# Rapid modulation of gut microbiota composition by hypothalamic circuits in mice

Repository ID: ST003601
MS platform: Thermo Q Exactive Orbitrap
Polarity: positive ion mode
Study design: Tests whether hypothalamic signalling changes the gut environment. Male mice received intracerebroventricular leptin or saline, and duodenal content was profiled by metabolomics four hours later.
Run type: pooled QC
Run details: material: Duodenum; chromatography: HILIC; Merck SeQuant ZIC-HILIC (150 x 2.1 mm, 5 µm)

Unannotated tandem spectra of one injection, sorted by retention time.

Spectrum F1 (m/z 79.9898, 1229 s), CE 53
51.163 76
54.519 74
61.926 100
76.584 89

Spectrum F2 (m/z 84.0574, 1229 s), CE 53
56.050 100
70.918 29

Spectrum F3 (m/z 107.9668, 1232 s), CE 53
63.000 100
80.026 32

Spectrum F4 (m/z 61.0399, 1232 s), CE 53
50.467 15
61.040 100

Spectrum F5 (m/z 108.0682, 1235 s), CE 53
59.148 45
63.000 100
72.223 52
75.238 46
76.741 44

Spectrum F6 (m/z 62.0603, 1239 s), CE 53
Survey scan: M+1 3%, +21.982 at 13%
62.060 100

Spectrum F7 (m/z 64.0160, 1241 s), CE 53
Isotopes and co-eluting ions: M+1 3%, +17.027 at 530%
59.424 57
64.018 100

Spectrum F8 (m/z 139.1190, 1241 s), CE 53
67.055 13
92.003 28
92.110 100
121.040 18

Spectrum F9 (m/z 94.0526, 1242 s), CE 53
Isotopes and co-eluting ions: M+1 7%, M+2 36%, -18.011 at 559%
52.018 100
54.034 75
65.004 82
76.024 87
84.864 98

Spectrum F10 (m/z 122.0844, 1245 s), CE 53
75.076 100
79.054 12
105.070 89
122.085 19

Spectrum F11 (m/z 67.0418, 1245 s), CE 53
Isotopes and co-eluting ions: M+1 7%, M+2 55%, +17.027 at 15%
51.092 73
51.660 71
59.895 83
60.725 100

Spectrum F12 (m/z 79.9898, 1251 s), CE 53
51.164 80
52.761 80
53.022 86
54.296 87
59.680 75
66.221 99
68.998 100

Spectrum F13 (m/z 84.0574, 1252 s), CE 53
56.050 100
67.947 51

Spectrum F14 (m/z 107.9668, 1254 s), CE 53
63.000 100
66.019 26
97.886 33

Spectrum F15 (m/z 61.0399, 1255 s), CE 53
59.613 11
61.029 82
61.040 100
61.078 14
61.084 73

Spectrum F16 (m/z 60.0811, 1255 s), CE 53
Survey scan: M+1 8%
60.045 6
60.056 3
60.081 100

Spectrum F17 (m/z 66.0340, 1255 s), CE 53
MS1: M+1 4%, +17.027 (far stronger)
50.073 4
51.044 3
53.003 4
66.034 100

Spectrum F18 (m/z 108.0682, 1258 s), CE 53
63.000 100
72.081 51
76.955 32

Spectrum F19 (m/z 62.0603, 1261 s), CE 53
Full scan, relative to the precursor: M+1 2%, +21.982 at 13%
56.338 9
62.060 100

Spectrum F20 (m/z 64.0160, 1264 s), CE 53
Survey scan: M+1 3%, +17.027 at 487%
64.018 100

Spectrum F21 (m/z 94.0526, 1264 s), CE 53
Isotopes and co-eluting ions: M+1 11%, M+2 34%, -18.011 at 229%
51.196 67
57.795 82
80.768 66
84.315 75
86.700 97
89.976 100
92.485 95
94.053 84

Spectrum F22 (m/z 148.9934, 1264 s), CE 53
53.459 90
85.273 100
89.651 99
106.191 84

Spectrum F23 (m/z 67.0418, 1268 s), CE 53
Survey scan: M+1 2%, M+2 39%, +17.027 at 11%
63.922 64
65.129 72
67.042 100

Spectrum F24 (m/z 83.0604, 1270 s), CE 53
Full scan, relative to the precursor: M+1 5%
68.839 25
83.061 100

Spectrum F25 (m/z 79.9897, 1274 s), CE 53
51.909 88
52.573 78
57.445 98
63.369 91
68.099 100

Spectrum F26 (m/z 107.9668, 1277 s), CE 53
63.000 100
69.889 38
80.026 34

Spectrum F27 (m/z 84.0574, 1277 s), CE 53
56.050 100
59.033 54

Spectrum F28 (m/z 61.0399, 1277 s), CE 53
51.659 16
61.040 100

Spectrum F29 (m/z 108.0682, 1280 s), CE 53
59.130 33
59.488 35
63.000 100
86.557 40

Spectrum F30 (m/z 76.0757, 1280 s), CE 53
58.065 100
76.076 24

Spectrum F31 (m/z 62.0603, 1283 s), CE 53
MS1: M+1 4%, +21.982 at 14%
53.836 10
57.150 10
62.060 100

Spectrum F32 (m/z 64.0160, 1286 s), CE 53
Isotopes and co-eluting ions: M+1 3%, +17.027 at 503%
55.976 59
56.077 53
64.019 100

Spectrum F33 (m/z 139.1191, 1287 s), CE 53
92.000 28
92.111 100
112.040 34
137.089 36

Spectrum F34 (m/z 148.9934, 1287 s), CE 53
67.464 80
71.539 98
136.884 100

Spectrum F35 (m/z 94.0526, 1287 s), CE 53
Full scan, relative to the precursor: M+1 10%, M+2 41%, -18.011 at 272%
52.019 100
55.977 56
82.878 61
92.002 83

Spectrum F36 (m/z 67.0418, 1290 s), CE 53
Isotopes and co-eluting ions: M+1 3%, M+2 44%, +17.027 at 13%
58.933 100

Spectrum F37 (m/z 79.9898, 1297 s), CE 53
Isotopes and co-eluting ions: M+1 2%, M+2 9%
53.034 80
62.060 95
66.397 93
66.868 100

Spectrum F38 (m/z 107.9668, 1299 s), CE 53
57.157 32
63.000 100
73.434 39

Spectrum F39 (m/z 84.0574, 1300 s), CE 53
56.050 100
57.479 38
71.695 31
78.268 35
78.560 37

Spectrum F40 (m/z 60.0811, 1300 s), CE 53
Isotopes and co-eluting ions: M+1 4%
60.045 6
60.056 2
60.081 100

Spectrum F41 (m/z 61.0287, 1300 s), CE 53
61.029 43
61.040 100
61.084 62

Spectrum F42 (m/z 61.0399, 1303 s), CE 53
61.029 47
61.040 100
61.084 84

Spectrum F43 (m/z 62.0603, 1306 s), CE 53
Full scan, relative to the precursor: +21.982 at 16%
53.487 7
59.098 6
59.995 8
62.060 100

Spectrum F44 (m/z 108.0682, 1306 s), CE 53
56.716 28
58.569 27
63.000 100
100.497 34

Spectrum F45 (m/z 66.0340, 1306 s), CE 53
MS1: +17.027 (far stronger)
54.208 4
54.955 4
66.034 100

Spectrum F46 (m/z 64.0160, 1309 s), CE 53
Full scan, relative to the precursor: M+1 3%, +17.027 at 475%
50.978 49
55.988 54
60.695 44
64.018 100

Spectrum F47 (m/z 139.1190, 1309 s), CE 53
61.537 24
92.111 100
98.960 23

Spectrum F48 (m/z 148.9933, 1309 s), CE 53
52.064 68
55.671 73
71.305 70
75.153 69
82.417 100
92.002 94
103.079 83

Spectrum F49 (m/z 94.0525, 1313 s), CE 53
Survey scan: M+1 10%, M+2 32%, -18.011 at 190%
52.019 85
53.067 60
53.076 63
94.053 100

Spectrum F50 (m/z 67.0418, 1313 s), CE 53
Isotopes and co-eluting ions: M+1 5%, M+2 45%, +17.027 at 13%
55.920 100
61.378 95

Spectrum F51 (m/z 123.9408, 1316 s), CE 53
59.068 30
77.091 100
79.084 26
79.910 27
81.053 37

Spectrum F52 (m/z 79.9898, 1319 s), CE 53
50.787 80
51.952 76
52.625 79
57.602 80
63.068 93
67.122 100
78.218 98

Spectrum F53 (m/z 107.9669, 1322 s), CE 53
55.588 31
63.000 100
66.344 34

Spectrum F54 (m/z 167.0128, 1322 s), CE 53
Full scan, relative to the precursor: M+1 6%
56.946 25
97.887 23
104.058 33
120.081 28
121.085 100
138.974 26

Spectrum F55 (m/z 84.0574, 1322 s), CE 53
56.050 100
75.096 38

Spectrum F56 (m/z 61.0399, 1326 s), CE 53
50.160 11
53.084 12
53.975 11
54.801 14
55.967 11
61.040 100

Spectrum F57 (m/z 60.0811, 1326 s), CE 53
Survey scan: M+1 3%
51.993 1
60.081 100

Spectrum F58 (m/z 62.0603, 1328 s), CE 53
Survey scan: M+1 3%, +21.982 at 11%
60.166 10
62.060 100

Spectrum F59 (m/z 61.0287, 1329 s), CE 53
52.445 22
61.029 100

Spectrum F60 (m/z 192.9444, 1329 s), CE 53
52.420 91
82.136 81
92.003 93
135.465 96
177.419 100

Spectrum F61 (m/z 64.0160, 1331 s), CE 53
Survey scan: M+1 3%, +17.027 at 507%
50.307 50
51.424 45
53.267 57
53.535 62
54.693 51
55.723 43
58.193 52
58.794 45
59.260 44
59.565 53
59.859 45
61.972 48
62.239 56
64.018 100

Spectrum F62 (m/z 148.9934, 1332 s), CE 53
53.405 76
54.577 72
86.707 94
103.697 91
106.178 100
110.188 89

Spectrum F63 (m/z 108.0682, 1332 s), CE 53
63.000 100
63.003 28
79.095 30
84.992 31
92.003 43

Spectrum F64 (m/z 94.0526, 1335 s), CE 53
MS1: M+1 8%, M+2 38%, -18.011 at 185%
52.019 100
58.606 64
70.385 71
77.216 68
89.601 79
92.005 89

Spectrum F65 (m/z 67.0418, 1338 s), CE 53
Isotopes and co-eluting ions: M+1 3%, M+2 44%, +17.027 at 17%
66.034 49
67.029 100
67.037 14

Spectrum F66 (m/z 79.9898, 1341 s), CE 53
56.417 84
56.470 79
64.680 100
68.078 98
70.816 85

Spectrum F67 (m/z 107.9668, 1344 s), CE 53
50.988 38
63.000 100
92.003 63

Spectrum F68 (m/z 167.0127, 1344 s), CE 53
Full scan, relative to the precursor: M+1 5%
84.960 28
113.957 24
121.084 100

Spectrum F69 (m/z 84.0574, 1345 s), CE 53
52.820 39
56.050 100
62.604 43
71.393 46

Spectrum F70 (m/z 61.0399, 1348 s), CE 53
50.742 11
61.040 100

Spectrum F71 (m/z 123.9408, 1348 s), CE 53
51.907 5
52.060 6
59.068 20
77.091 100
92.004 9

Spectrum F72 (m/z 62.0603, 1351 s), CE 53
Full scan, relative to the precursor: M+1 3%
53.139 10
53.431 12
54.531 9
62.060 100

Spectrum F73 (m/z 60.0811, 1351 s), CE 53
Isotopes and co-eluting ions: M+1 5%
50.062 1
54.934 1
60.081 100

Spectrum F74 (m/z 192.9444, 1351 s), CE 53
51.244 55
52.614 54
78.636 60
81.672 64
82.805 63
92.004 92
137.097 75
152.066 100
186.408 81

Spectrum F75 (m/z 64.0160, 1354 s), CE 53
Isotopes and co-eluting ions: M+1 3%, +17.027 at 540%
53.625 48
60.242 50
64.018 100

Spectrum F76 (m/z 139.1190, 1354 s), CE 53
92.001 32
92.111 100
94.065 23
114.891 21

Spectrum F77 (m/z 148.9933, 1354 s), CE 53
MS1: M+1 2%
61.011 86
62.319 72
63.369 70
67.648 76
71.387 81
85.492 76
92.003 100

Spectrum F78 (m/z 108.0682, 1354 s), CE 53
51.899 44
63.000 100
80.026 51
92.003 71

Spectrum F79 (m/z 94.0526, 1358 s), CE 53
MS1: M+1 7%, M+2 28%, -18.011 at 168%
51.217 61
52.019 68
79.237 66
86.061 68
89.837 72
92.002 100

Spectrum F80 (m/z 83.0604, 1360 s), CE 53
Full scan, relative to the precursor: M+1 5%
56.050 100

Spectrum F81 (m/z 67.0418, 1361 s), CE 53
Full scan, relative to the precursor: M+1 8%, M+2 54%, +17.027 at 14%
66.034 60
67.029 100

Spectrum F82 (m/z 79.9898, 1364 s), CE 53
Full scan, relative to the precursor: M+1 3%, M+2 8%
53.022 94
67.343 94
72.955 100
75.883 83

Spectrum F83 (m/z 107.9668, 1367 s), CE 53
58.937 34
63.000 100
63.060 35
65.916 34

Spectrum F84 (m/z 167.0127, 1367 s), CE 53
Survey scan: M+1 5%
68.955 23
78.910 27
84.960 40
95.901 29
104.058 63
121.084 100

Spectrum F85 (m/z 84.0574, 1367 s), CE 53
52.060 69
84.056 100

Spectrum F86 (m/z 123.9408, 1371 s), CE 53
59.068 34
77.091 100

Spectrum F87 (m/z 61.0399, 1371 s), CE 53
58.339 15
61.040 100

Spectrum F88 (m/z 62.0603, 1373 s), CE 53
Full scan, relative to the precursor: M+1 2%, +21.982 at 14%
53.155 9
53.920 10
57.294 9
62.060 100

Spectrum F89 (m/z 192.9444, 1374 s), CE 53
60.040 81
92.005 97
184.218 100
189.964 100

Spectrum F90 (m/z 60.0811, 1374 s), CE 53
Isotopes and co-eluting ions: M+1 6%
60.045 5
60.056 2
60.081 100

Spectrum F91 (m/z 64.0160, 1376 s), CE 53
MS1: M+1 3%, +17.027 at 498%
51.957 62
53.293 61
54.334 64
64.018 100
